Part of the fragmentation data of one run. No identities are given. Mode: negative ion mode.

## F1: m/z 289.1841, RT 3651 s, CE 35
271.2923 100
273.2937 3

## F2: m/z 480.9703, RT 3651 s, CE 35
168.9339 37
245.2384 32
249.0720 16
281.0337 45
288.2457 28
319.2860 21
330.9417 37
375.1882 15
409.3005 17
422.7665 29
425.1270 16
435.2826 47
436.1645 22
437.1404 100
445.1393 19
461.2614 25
463.1164 84
471.1027 26

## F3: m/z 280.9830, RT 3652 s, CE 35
109.1356 2
127.0557 2
187.1800 3
213.2175 3
219.2783 4
221.0927 9
223.0489 3
234.8603 8
237.1004 64
253.0785 3
263.1540 100
265.0775 100
265.7472 5
279.0537 2

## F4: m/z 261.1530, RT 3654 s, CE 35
243.1743 100

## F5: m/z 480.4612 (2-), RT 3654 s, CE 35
213.0702 37
218.8588 39
245.1252 100
281.0457 46
307.5621 37
331.1058 80
385.3654 39
419.4046 48
421.5830 77
434.1997 85
436.7457 69
437.5354 74
440.5276 68
450.3433 66
452.6511 53
462.1168 40
463.4322 64
465.9171 38

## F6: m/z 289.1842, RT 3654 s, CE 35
245.1376 3
271.2700 100
273.1746 6

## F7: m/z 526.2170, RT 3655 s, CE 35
221.9240 8
247.0578 11
275.2169 25
308.3157 10
339.2474 30
396.2019 26
397.3721 22
402.2659 13
441.9252 20
457.4531 17
466.3732 10
467.6861 26
480.4337 100
481.8975 29
484.7833 12
490.1751 17
491.3170 10
508.1664 82

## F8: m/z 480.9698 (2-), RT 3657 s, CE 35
169.0497 24
219.0099 22
245.0847 36
259.1521 38
281.2299 26
330.9796 38
355.0182 22
394.3308 21
419.0903 39
421.1586 48
434.3770 76
435.1259 100
436.2875 38
437.2578 52
445.2738 27
461.4111 23
463.0356 73
498.7433 34

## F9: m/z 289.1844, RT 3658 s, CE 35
245.1113 2
271.2005 100

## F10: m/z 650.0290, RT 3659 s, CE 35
275.9853 27
339.8896 57
346.0894 19
391.9449 23
397.2969 33
433.3752 19
462.3594 37
513.9118 21
574.0622 15
578.4891 14
603.9780 100
604.6327 54
605.2425 32
615.3771 16
617.1932 14
629.6534 33
631.4422 35
632.8977 23

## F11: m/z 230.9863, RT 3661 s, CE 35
83.0933 10
95.0446 9
96.9004 10
113.1190 9
143.0845 17
151.0842 15
164.9036 8
168.9965 50
171.0823 47
172.9172 21
180.8623 8
184.1733 8
185.0456 26
186.0971 19
187.1145 100
203.1467 17
205.0874 10
211.1014 8

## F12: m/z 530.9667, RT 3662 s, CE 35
218.9158 18
257.3193 32
280.8896 42
330.8726 94
386.3998 25
434.7053 32
435.3171 39
450.1535 37
470.7960 59
472.8365 25
484.2703 53
485.3991 49
488.0364 24
498.7559 23
508.5672 34
509.3463 29
512.3666 100
513.2438 94

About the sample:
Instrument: LTQ-FT (Thermo Fisher Scientific)
Run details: blank or medium control
Project: LC-MS analysis of parsley
